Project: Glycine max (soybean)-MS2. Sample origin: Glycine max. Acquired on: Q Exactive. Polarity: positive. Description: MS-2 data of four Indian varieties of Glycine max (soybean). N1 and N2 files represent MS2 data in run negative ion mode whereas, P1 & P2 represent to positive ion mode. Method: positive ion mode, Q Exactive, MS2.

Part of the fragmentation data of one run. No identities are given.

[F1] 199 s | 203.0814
Small | 178.9929	138.0550	122.0194	176.0303	156.0655	158.1174	128.0707	97.0289	85.0289	197.0039	114.0552	126.0552	117.0187	90.0555	60.0451	57.0706	161.0961	56.9655	110.0604	84.0813	142.0865
Large | 149.0233	102.0917	145.0132	84.0450	62.0608	61.0291	89.0238

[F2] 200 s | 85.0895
Small | 57.0580	71.9525	56.0502	58.0659	56.9656	53.0030	67.0550	71.0735
Large | 69.0705

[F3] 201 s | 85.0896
Small | 57.0580	71.9525	56.9655	58.0659	56.0502	53.0030	67.0549	71.0736	70.0739
Large | 69.0705

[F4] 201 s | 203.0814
Small | 61.0291	89.0238	138.0549	178.9931	62.0607	128.0708	176.0303	122.0193	117.0185	85.0289	156.0657	57.0706	197.0036	97.0288	114.0553	56.9655	126.0550	161.0959	90.0555	158.1175	110.0604	60.0451	84.0814	96.0447
Large | 149.0233	102.0917	84.0450	145.0132

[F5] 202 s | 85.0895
Small | 57.0581	71.9525	56.9655	56.0502	58.0659	53.0030	67.0549	71.0736	57.0343	69.0342
Large | 69.0706

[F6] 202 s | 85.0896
Small | 57.0580	71.9525	56.9655	58.0658	56.0502	53.0029	67.0549	71.0736
Large | 69.0705

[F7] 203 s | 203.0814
Small | 176.0302	61.0291	89.0238	138.0549	122.0195	178.9932	156.0655	97.0288	62.0608	85.0288	117.0185	197.0039	90.0555	56.9655	128.0709	114.0551	57.0706	126.0551	60.0451	73.0291	161.0958	110.0605	158.1177	72.0815
Large | 149.0233	84.0449	145.0132	102.0917

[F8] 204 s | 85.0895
Small | 71.9525	57.0581	56.9655	56.0502	58.0659	53.0029	67.0548	71.0736	57.0343	69.0342
Large | 69.0706

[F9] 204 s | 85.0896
Small | 71.9525	57.0580	56.9655	58.0659	56.0502	53.0030	67.0550	71.0735	57.0343	69.0342
Large | 69.0706

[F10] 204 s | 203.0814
Small | 176.0304	61.0292	89.0238	138.0550	122.0194	178.9934	57.0706	117.0184	126.0550	85.0290	114.0555	97.0287	156.0656	56.9655	62.0608	128.0707	158.1175	158.9965	72.0813	161.0954	84.0813	90.0554	158.0200	96.0447
Large | 149.0233	84.0450	145.0133	102.0917

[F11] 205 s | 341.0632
Small | 136.0757	183.9121	176.0230	201.9233	271.0925	295.9289	91.0393	225.0870	147.0445	122.0239	253.0411	84.0816	126.0373	116.0709	229.0108	166.0493
Large | 243.1708	85.0290	84.0450	244.1729	70.0657	203.9379	243.9691	127.0394	136.0618	178.0481	97.0287	225.9593

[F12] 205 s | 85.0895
Small | 57.0580	56.9655	56.0502	58.0659	53.0030	67.0549	69.0342	57.0342
Large | 69.0706	71.9525
